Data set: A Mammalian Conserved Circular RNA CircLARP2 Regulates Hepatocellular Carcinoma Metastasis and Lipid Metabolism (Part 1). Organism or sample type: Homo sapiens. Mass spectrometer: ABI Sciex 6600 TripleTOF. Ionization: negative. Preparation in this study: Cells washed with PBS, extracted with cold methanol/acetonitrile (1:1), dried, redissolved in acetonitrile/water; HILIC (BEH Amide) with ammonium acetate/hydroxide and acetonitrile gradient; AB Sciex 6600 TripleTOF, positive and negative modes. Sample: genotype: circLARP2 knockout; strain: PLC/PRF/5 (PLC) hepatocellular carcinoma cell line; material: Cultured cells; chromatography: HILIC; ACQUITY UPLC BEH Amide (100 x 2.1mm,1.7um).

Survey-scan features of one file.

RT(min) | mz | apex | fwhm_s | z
4.32 | 186.0500 | 2.0e3 | 4 | -
4.32 | 171.1391 | 1.9e3 | 19 | -
4.32 | 160.0592 | 1.5e3 | 6 | -
4.32 | 188.0497 | 1.4e3 | 5 | -
4.32 | 131.0340 | 1.2e3 | 6 | -
4.32 | 271.0880 | 1.1e3 | 3 | -
4.33 | 101.0236 | 1.5e3 | 5 | -
4.33 | 219.1739 | 1.2e3 | 14 | -
4.34 | 270.0902 | 3.3e3 | 6 | -
4.34 | 424.1761 | 1.5e3 | 6 | -
4.34 | 98.0255 | 1.2e3 | 4 | -
4.35 | 276.0750 | 4.6e3 | 10 | -
4.35 | 369.1039 | 3.1e3 | 3 | -
4.35 | 349.0904 | 2.3e3 | 10 | -
4.35 | 278.0793 | 2.1e3 | 5 | -
4.35 | 248.9738 | 1.5e3 | 6 | -
4.35 | 348.0995 | 1.3e3 | 6 | -
4.35 | 148.0457 | 1.2e3 | 5 | -
4.36 | 246.0707 | 1.1e3 | 12 | -
4.37 | 161.0461 | 8.9e3 | 12 | -
4.37 | 383.0682 | 2.6e3 | 7 | -
4.37 | 186.0532 | 2.0e3 | 6 | -
4.38 | 233.0592 | 5.9e3 | 6 | -
4.38 | 199.0734 | 3.4e3 | 5 | -
4.38 | 353.0998 | 2.2e3 | 8 | -
4.38 | 142.0516 | 2.0e3 | 12 | -
4.38 | 424.1195 | 1.1e3 | 5 | -
4.38 | 218.0355 | 1.0e3 | 6 | -
4.39 | 344.1334 | 7.8e3 | 8 | 1
4.39 | 307.0860 | 5.7e3 | 10 | -
4.39 | 423.1275 | 3.9e3 | 3 | -
4.39 | 113.0241 | 3.0e3 | 10 | -
4.39 | 71.0140 | 2.8e3 | 10 | -
4.39 | 87.0084 | 2.2e3 | 11 | -
4.39 | 132.0110 | 2.1e3 | 5 | -
4.39 | 185.1552 | 1.4e3 | 7 | -
4.39 | 308.0965 | 1.2e3 | 6 | -
4.39 | 213.0905 | 1.1e3 | 12 | -
4.39 | 365.0861 | 1.1e3 | 9 | -
4.40 | 201.0884 | 7.5e3 | 4 | -
4.40 | 187.0438 | 4.7e3 | 8 | -
4.40 | 414.2388 | 2.5e3 | 5 | -
4.40 | 149.0443 | 2.5e3 | 10 | -
4.40 | 154.0622 | 2.3e3 | 8 | -
4.40 | 205.0514 | 2.2e3 | 6 | -
4.40 | 204.0875 | 2.0e3 | 4 | -
4.40 | 183.1395 | 1.7e3 | 4 | -
4.40 | 343.1711 | 1.6e3 | 6 | -
4.42 | 129.6857 | 7.1e3 | 8 | -
4.42 | 212.0919 | 6.8e3 | 10 | -
4.42 | 143.0352 | 4.3e3 | 10 | -
4.42 | 160.0580 | 2.8e3 | 4 | -
4.42 | 117.0187 | 1.5e3 | 12 | -
4.43 | 300.1387 | 5.4e3 | 4 | -
4.43 | 206.0203 | 1.8e3 | 6 | -
4.43 | 219.0461 | 1.7e3 | 5 | -
4.43 | 391.1768 | 1.7e3 | 8 | -
4.43 | 76.9689 | 1.3e3 | 10 | -
4.44 | 414.2473 | 2.5e3 | 4 | -
4.44 | 219.0427 | 1.3e3 | 6 | -
4.44 | 334.1277 | 1.2e3 | 6 | -
4.45 | 187.1083 | 7.0e3 | 4 | -
4.45 | 188.0463 | 3.1e3 | 8 | -
4.45 | 190.0398 | 1.9e3 | 10 | -
4.45 | 236.0765 | 1.5e3 | 6 | -
4.45 | 191.0488 | 1.3e3 | 3 | -
4.45 | 452.2199 | 1.1e3 | 7 | -
4.46 | 157.1244 | 3.6e3 | 13 | -
4.46 | 194.0675 | 3.1e3 | 5 | -
4.46 | 359.1481 | 2.8e3 | 4 | -
4.46 | 264.0864 | 1.4e3 | 7 | -
4.46 | 397.1198 | 1.2e3 | 4 | -
4.46 | 144.0282 | 1.1e3 | 8 | -
4.47 | 187.0396 | 4.3e3 | 10 | -
4.47 | 255.2589 | 1.5e3 | 7 | -
4.47 | 192.0544 | 1.3e3 | 6 | -
4.47 | 306.0922 | 1.3e3 | 6 | -
4.48 | 233.1542 | 1.6e3 | 5 | -
4.49 | 283.0758 | 4.3e3 | 15 | -
4.49 | 326.1099 | 1.4e3 | 5 | -
4.50 | 357.1082 | 8.5e3 | 6 | 1
4.50 | 212.0861 | 4.4e3 | 6 | -
4.50 | 185.1520 | 1.4e3 | 6 | -
4.51 | 102.0549 | 5.3e3 | 8 | -
4.51 | 280.1031 | 1.9e3 | 8 | -
4.52 | 348.1087 | 8.1e3 | 6 | 1
4.52 | 331.0515 | 3.7e3 | 8 | 1
4.52 | 288.0744 | 2.9e3 | 7 | -
4.52 | 347.1141 | 2.8e3 | 4 | -
4.52 | 318.0990 | 2.7e3 | 9 | -
4.52 | 431.1479 | 2.4e3 | 6 | 1
4.52 | 328.0416 | 2.0e3 | 4 | -
4.52 | 390.1226 | 1.8e3 | 7 | -
4.52 | 233.1501 | 1.1e3 | 5 | -
4.53 | 316.0803 | 1.4e3 | 8 | -
4.53 | 447.1741 | 1.3e3 | 6 | -
4.53 | 231.0241 | 1.3e3 | 8 | -
4.53 | 218.8214 | 1.1e3 | 4 | -
4.54 | 476.1677 | 2.3e3 | 5 | -
4.54 | 278.0607 | 1.1e3 | 5 | -
4.55 | 403.1111 | 8.3e3 | 6 | -
4.55 | 217.4229 | 4.2e3 | 8 | -
4.55 | 398.1676 | 1.7e3 | 7 | -
4.57 | 217.1176 | 7.8e3 | 4 | -
4.57 | 454.1072 | 3.4e3 | 4 | 1
4.57 | 301.1178 | 2.9e3 | 3 | -
4.57 | 254.0798 | 2.6e3 | 10 | -
4.57 | 566.2719 | 2.2e3 | 5 | 1
4.57 | 78.9584 | 2.1e3 | 12 | -
4.57 | 260.0593 | 1.9e3 | 8 | -
4.58 | 335.0531 | 9.1e3 | 3 | -
4.58 | 475.1711 | 7.5e3 | 6 | -
4.58 | 217.1204 | 5.3e3 | 7 | -
4.58 | 333.0502 | 2.0e3 | 8 | -
4.58 | 477.1711 | 1.8e3 | 4 | -
4.58 | 147.0870 | 1.3e3 | 5 | -
4.58 | 402.1369 | 1.0e3 | 6 | -
4.59 | 405.1103 | 3.8e3 | 5 | -
4.59 | 420.1289 | 2.4e3 | 8 | -
4.59 | 303.0767 | 2.3e3 | 6 | -
4.59 | 248.9701 | 1.2e3 | 8 | -
4.59 | 395.0585 | 1.1e3 | 5 | -
4.60 | 389.1357 | 8.1e3 | 3 | -
4.60 | 74.0243 | 6.1e3 | 7 | -
4.60 | 417.1249 | 4.4e3 | 5 | -
4.60 | 100.0393 | 3.2e3 | 5 | -
4.60 | 336.0449 | 2.9e3 | 3 | -
4.60 | 221.9771 | 2.4e3 | 7 | -
4.60 | 345.0662 | 1.0e3 | 5 | -
4.61 | 230.0464 | 5.4e3 | 12 | -
4.61 | 329.0932 | 2.4e3 | 5 | -
4.61 | 171.1362 | 1.8e3 | 10 | -
4.61 | 345.0719 | 1.5e3 | 4 | -
4.61 | 219.0474 | 1.4e3 | 9 | -
4.61 | 188.0335 | 1.2e3 | 10 | -
4.62 | 401.1524 | 8.3e3 | 5 | -
4.62 | 161.0630 | 7.4e3 | 13 | 1
4.62 | 304.0939 | 5.4e3 | 6 | 1
4.62 | 357.1057 | 3.1e3 | 7 | -
4.62 | 98.0249 | 2.5e3 | 7 | -
4.62 | 358.1110 | 1.3e3 | 7 | -
4.62 | 322.0774 | 1.1e3 | 8 | -
4.63 | 319.0743 | 9.2e3 | 8 | 1
4.63 | 304.0979 | 3.4e3 | 4 | 1
4.63 | 371.1283 | 2.6e3 | 11 | -
4.63 | 357.2160 | 1.5e3 | 3 | -
4.64 | 206.0004 | 3.1e3 | 10 | -
4.64 | 212.0910 | 1.7e3 | 4 | -
4.64 | 185.0538 | 1.1e3 | 5 | -
4.64 | 102.0553 | 1.0e3 | 4 | -
4.65 | 370.1380 | 5.1e3 | 13 | -
4.65 | 152.9950 | 3.0e3 | 9 | -
4.65 | 233.0196 | 1.1e3 | 6 | -
4.66 | 260.0564 | 1.4e3 | 5 | -
4.68 | 201.0247 | 3.9e3 | 20 | -
4.69 | 347.0654 | 7.5e3 | 4 | -
4.69 | 248.9739 | 1.2e3 | 9 | -
4.70 | 249.0892 | 1.2e3 | 5 | -
4.71 | 76.9704 | 1.0e3 | 5 | -
4.72 | 218.0203 | 3.6e3 | 5 | -
4.72 | 144.0650 | 3.0e3 | 6 | -
4.72 | 272.1221 | 2.3e3 | 5 | -
4.72 | 220.0165 | 1.4e3 | 3 | -
4.72 | 150.0168 | 1.2e3 | 4 | -
4.72 | 127.6391 | 1.1e3 | 5 | -
4.73 | 340.1243 | 6.6e3 | 3 | -
4.73 | 157.1243 | 2.1e3 | 7 | 1
4.73 | 261.0097 | 2.0e3 | 5 | -
4.73 | 202.0712 | 1.9e3 | 12 | -
4.73 | 121.0285 | 1.5e3 | 11 | -
4.73 | 154.0599 | 1.4e3 | 9 | -
4.73 | 138.0184 | 1.3e3 | 12 | -
4.74 | 311.0860 | 8.2e3 | 3 | -
4.74 | 327.0591 | 6.3e3 | 3 | -
4.74 | 276.0311 | 5.9e3 | 3 | -
4.74 | 337.0425 | 2.5e3 | 5 | -
4.74 | 330.1124 | 2.2e3 | 5 | -
4.74 | 165.9908 | 2.1e3 | 4 | -
4.74 | 233.9933 | 1.8e3 | 5 | -
4.74 | 127.6416 | 1.6e3 | 6 | -
4.74 | 318.0497 | 1.5e3 | 5 | -
4.74 | 184.0023 | 1.1e3 | 4 | -
4.75 | 212.0866 | 3.2e3 | 5 | -
4.75 | 330.1175 | 3.0e3 | 4 | -
4.75 | 171.0254 | 1.5e3 | 3 | -
4.76 | 438.0170 | 3.5e3 | 3 | -
4.76 | 535.9957 | 2.9e3 | 3 | -
4.76 | 340.0427 | 2.2e3 | 5 | -
4.76 | 226.0122 | 2.0e3 | 3 | -
4.76 | 248.0190 | 1.9e3 | 5 | -
4.76 | 210.0394 | 1.6e3 | 5 | -
4.76 | 633.9739 | 1.6e3 | 4 | -
4.76 | 731.9541 | 1.3e3 | 5 | -
4.76 | 262.0494 | 1.0e3 | 4 | -
4.78 | 356.0163 | 7.0e3 | 3 | 1
4.78 | 649.9486 | 6.0e3 | 5 | 1
4.78 | 343.9969 | 1.9e3 | 4 | -
4.78 | 132.9475 | 1.7e3 | 4 | -
4.79 | 228.0645 | 6.3e3 | 5 | -
4.79 | 61.0177 | 5.3e3 | 59 | -
4.79 | 408.9069 | 5.3e3 | 5 | -
4.79 | 747.9250 | 5.1e3 | 5 | -
4.79 | 749.9229 | 2.7e3 | 3 | -
4.79 | 1080.7143 | 2.5e3 | 4 | 1
4.79 | 314.9787 | 2.4e3 | 5 | -
4.79 | 412.9543 | 2.1e3 | 5 | -
4.79 | 424.0151 | 1.8e3 | 3 | -
4.79 | 943.8773 | 1.6e3 | 5 | -
4.79 | 142.9737 | 1.2e3 | 5 | -
4.79 | 299.0078 | 1.2e3 | 6 | -
4.80 | 686.8094 | 9.3e3 | 5 | 1
4.80 | 588.8297 | 8.0e3 | 6 | 1
4.80 | 882.7723 | 6.8e3 | 5 | 1
4.80 | 506.8862 | 4.0e3 | 6 | 1
4.80 | 980.7467 | 3.6e3 | 5 | 1
4.80 | 490.8524 | 3.0e3 | 5 | -
4.80 | 330.8962 | 2.1e3 | 3 | -
4.80 | 886.7694 | 2.1e3 | 5 | -
4.80 | 788.7852 | 1.7e3 | 5 | -
4.80 | 1178.7007 | 1.6e3 | 5 | -
4.80 | 918.7577 | 1.3e3 | 5 | -
4.80 | 1041.8552 | 1.2e3 | 4 | -
4.80 | 833.8797 | 1.1e3 | 5 | -
4.80 | 524.8524 | 1.0e3 | 5 | -
4.81 | 784.7940 | 7.7e3 | 4 | 1
4.81 | 310.9348 | 5.0e3 | 6 | -
4.81 | 328.9011 | 4.1e3 | 5 | -
4.81 | 257.9657 | 2.9e3 | 4 | -
4.81 | 1079.7210 | 1.4e3 | 3 | -
4.81 | 689.8180 | 1.4e3 | 4 | -
4.81 | 1014.7415 | 1.3e3 | 3 | -
4.81 | 526.8545 | 1.1e3 | 3 | -
4.81 | 690.8153 | 1.1e3 | 5 | -
4.82 | 650.8778 | 9.1e3 | 5 | -
4.82 | 846.8294 | 9.1e3 | 4 | -
4.82 | 454.9198 | 8.8e3 | 5 | -
4.82 | 1040.7798 | 8.6e3 | 4 | -
4.82 | 1136.7585 | 4.8e3 | 4 | -
4.82 | 1042.7892 | 3.3e3 | 3 | -
4.82 | 590.8368 | 3.2e3 | 5 | -
4.82 | 604.8639 | 2.7e3 | 4 | -
4.82 | 351.8434 | 2.6e3 | 5 | -
4.82 | 1139.7659 | 1.9e3 | 3 | -
4.82 | 1062.7477 | 1.7e3 | 3 | -
4.82 | 606.8625 | 1.7e3 | 5 | -
4.82 | 254.1731 | 1.5e3 | 5 | -
4.82 | 592.8259 | 1.3e3 | 4 | -
4.83 | 748.8482 | 8.6e3 | 5 | 1
4.83 | 552.8965 | 6.8e3 | 5 | -
4.83 | 156.5045 | 5.1e3 | 7 | -
4.83 | 944.8054 | 4.4e3 | 4 | -
4.83 | 1041.8006 | 3.4e3 | 4 | -
4.83 | 1120.7765 | 2.9e3 | 6 | -
4.83 | 410.9078 | 2.5e3 | 7 | -
4.83 | 866.7950 | 2.4e3 | 6 | 1
4.83 | 572.8559 | 2.2e3 | 5 | -
4.83 | 312.9311 | 1.8e3 | 6 | -
4.83 | 652.8688 | 1.7e3 | 4 | -
4.83 | 770.8188 | 1.7e3 | 5 | -
4.83 | 848.8181 | 1.4e3 | 3 | -
4.83 | 622.8295 | 1.2e3 | 5 | -
4.84 | 1022.8196 | 7.2e3 | 5 | -
4.84 | 1122.7778 | 4.7e3 | 3 | -
4.84 | 703.9344 | 4.7e3 | 3 | -
4.84 | 966.7692 | 2.0e3 | 4 | -
4.84 | 672.8356 | 1.5e3 | 6 | -
4.84 | 449.5079 | 1.1e3 | 4 | -
4.85 | 729.8811 | 7.7e3 | 4 | -
4.85 | 609.9282 | 6.7e3 | 3 | -
4.85 | 1022.8087 | 5.8e3 | 3 | -
4.85 | 707.9135 | 5.2e3 | 3 | -
4.85 | 605.9552 | 5.0e3 | 3 | -
4.85 | 1024.8050 | 4.9e3 | 4 | 1
4.85 | 509.9747 | 3.6e3 | 4 | -
4.85 | 785.9373 | 3.5e3 | 3 | -
4.85 | 634.8967 | 3.2e3 | 3 | -
4.85 | 438.9488 | 3.1e3 | 5 | -
4.85 | 1104.8075 | 2.8e3 | 3 | -
4.85 | 850.8172 | 2.5e3 | 3 | -
4.85 | 768.8168 | 2.2e3 | 7 | -
4.85 | 1106.8134 | 2.1e3 | 3 | -
4.85 | 705.9351 | 2.1e3 | 3 | -
4.85 | 928.8404 | 1.8e3 | 3 | -
4.85 | 474.8853 | 1.2e3 | 6 | -
4.86 | 908.8575 | 9.3e3 | 3 | 1
4.86 | 312.0227 | 8.9e3 | 3 | -
4.86 | 589.9852 | 6.4e3 | 4 | -
4.86 | 687.9667 | 6.0e3 | 4 | -
4.86 | 513.9507 | 4.6e3 | 4 | -
4.86 | 1008.8400 | 3.9e3 | 3 | -
4.86 | 490.9110 | 1.9e3 | 4 | -
4.86 | 392.9388 | 1.7e3 | 4 | -
4.87 | 360.0488 | 8.5e3 | 4 | -
4.87 | 892.8872 | 8.5e3 | 3 | -
4.87 | 812.8792 | 7.7e3 | 4 | -
4.87 | 769.9559 | 6.0e3 | 3 | -
4.87 | 773.9438 | 5.6e3 | 3 | -
4.87 | 1006.8298 | 4.4e3 | 3 | -
4.87 | 811.8806 | 3.8e3 | 4 | -
4.87 | 494.0078 | 3.7e3 | 4 | -
4.87 | 855.9322 | 3.2e3 | 3 | -
4.87 | 715.9087 | 3.1e3 | 3 | -
4.87 | 834.8502 | 1.8e3 | 3 | -
4.89 | 974.8900 | 7.6e3 | 3 | -
4.89 | 753.9918 | 7.2e3 | 3 | -
4.89 | 443.0611 | 6.4e3 | 3 | -
4.89 | 271.1055 | 4.8e3 | 4 | -
4.89 | 579.9808 | 4.8e3 | 3 | -
4.89 | 421.0769 | 4.6e3 | 4 | -
4.89 | 230.0451 | 4.4e3 | 8 | -
4.89 | 380.0506 | 4.2e3 | 4 | -
4.89 | 576.0104 | 3.8e3 | 3 | -
4.89 | 992.8568 | 3.5e3 | 3 | -
4.89 | 755.9877 | 2.9e3 | 3 | -
4.90 | 741.9985 | 8.2e3 | 3 | -
4.90 | 862.9372 | 6.0e3 | 3 | -
4.90 | 379.0617 | 5.8e3 | 3 | -
4.90 | 439.0806 | 5.6e3 | 5 | -
4.90 | 1040.9140 | 5.1e3 | 3 | -
4.90 | 482.0032 | 4.7e3 | 4 | -
4.90 | 646.0136 | 4.2e3 | 3 | -
4.90 | 917.9951 | 3.9e3 | 3 | -
4.90 | 319.9980 | 1.9e3 | 3 | -
4.91 | 1024.9454 | 7.8e3 | 3 | -
4.91 | 505.1108 | 5.6e3 | 5 | -
4.91 | 319.1253 | 5.3e3 | 5 | -
4.91 | 823.9912 | 5.0e3 | 3 | -
4.91 | 770.9457 | 4.3e3 | 5 | -
4.91 | 406.0715 | 3.0e3 | 5 | -
4.91 | 1098.9613 | 2.5e3 | 5 | -
4.91 | 427.0796 | 2.3e3 | 4 | -
4.91 | 868.9383 | 1.6e3 | 3 | -
4.91 | 606.9378 | 1.4e3 | 7 | -
4.92 | 1090.9725 | 8.1e3 | 3 | -
4.92 | 808.0188 | 7.7e3 | 3 | -
4.92 | 344.0712 | 6.7e3 | 5 | -
4.92 | 587.1158 | 6.0e3 | 4 | -
4.92 | 968.0521 | 5.1e3 | 3 | -
4.92 | 547.0373 | 5.1e3 | 4 | -
4.92 | 1092.9735 | 4.3e3 | 3 | -
4.92 | 426.0802 | 4.2e3 | 6 | -
4.92 | 1050.0456 | 3.5e3 | 4 | -
4.92 | 887.0474 | 3.3e3 | 9 | -
4.92 | 934.9655 | 3.2e3 | 6 | -
4.92 | 669.1152 | 3.0e3 | 3 | -
4.92 | 673.0901 | 2.7e3 | 5 | -
4.92 | 1016.9541 | 2.7e3 | 3 | -
4.92 | 590.9654 | 2.6e3 | 5 | -
4.92 | 324.0664 | 1.4e3 | 7 | -
4.93 | 830.9849 | 8.8e3 | 5 | -
4.93 | 1157.0095 | 7.8e3 | 4 | 1
4.93 | 263.0087 | 5.2e3 | 12 | -
4.93 | 233.0841 | 5.0e3 | 4 | -
4.93 | 1034.0717 | 4.9e3 | 5 | -
4.93 | 1172.9891 | 4.4e3 | 4 | -
4.93 | 590.0807 | 2.9e3 | 6 | -
4.93 | 953.0810 | 2.5e3 | 4 | -
4.93 | 508.0774 | 2.4e3 | 5 | -
4.94 | 836.9791 | 5.6e3 | 6 | -
4.94 | 874.0397 | 5.1e3 | 5 | -
4.94 | 1000.9867 | 4.8e3 | 7 | -
4.94 | 918.9908 | 4.8e3 | 3 | -
4.94 | 665.1463 | 4.6e3 | 3 | -
4.94 | 754.9739 | 4.1e3 | 7 | -
4.94 | 1116.0850 | 3.5e3 | 3 | -
4.94 | 1082.9896 | 3.5e3 | 6 | -
4.94 | 918.0830 | 2.4e3 | 5 | -
4.94 | 610.1081 | 2.3e3 | 6 | -
4.94 | 953.0576 | 1.8e3 | 5 | -
4.94 | 1198.0823 | 1.8e3 | 4 | -
4.94 | 1144.0379 | 1.5e3 | 4 | -
4.94 | 565.2178 | 1.4e3 | 4 | -
4.95 | 773.0996 | 7.4e3 | 6 | -
4.95 | 734.0106 | 4.4e3 | 4 | -
4.95 | 836.0962 | 3.7e3 | 6 | -
4.95 | 1182.1062 | 3.5e3 | 3 | -
4.95 | 373.0121 | 3.0e3 | 5 | -
4.95 | 242.0607 | 2.9e3 | 3 | -
4.95 | 1019.0917 | 2.8e3 | 6 | -
4.95 | 1100.0350 | 2.8e3 | 5 | -
4.95 | 163.0608 | 2.4e3 | 6 | -
4.95 | 1164.9922 | 2.3e3 | 6 | -
4.95 | 1052.0418 | 1.6e3 | 6 | -
4.95 | 796.0182 | 1.0e3 | 4 | -
4.96 | 858.0736 | 8.5e3 | 6 | 1
4.96 | 1018.1057 | 7.8e3 | 5 | -
4.96 | 1060.0237 | 5.6e3 | 7 | -
4.96 | 937.1124 | 3.6e3 | 5 | -
4.96 | 1143.0163 | 2.8e3 | 7 | -
4.96 | 171.0294 | 2.4e3 | 8 | -
4.96 | 796.0594 | 2.2e3 | 3 | -
4.96 | 488.0719 | 2.1e3 | 5 | -
4.96 | 734.0867 | 1.8e3 | 3 | -
4.96 | 941.0800 | 1.4e3 | 6 | -
4.96 | 141.5937 | 1.4e3 | 3 | -
4.96 | 1100.5257 | 1.2e3 | 3 | -
4.96 | 1023.0759 | 1.2e3 | 5 | -
4.97 | 574.9848 | 6.5e3 | 4 | -
4.97 | 754.0833 | 2.9e3 | 7 | -
4.97 | 362.9823 | 2.8e3 | 7 | -
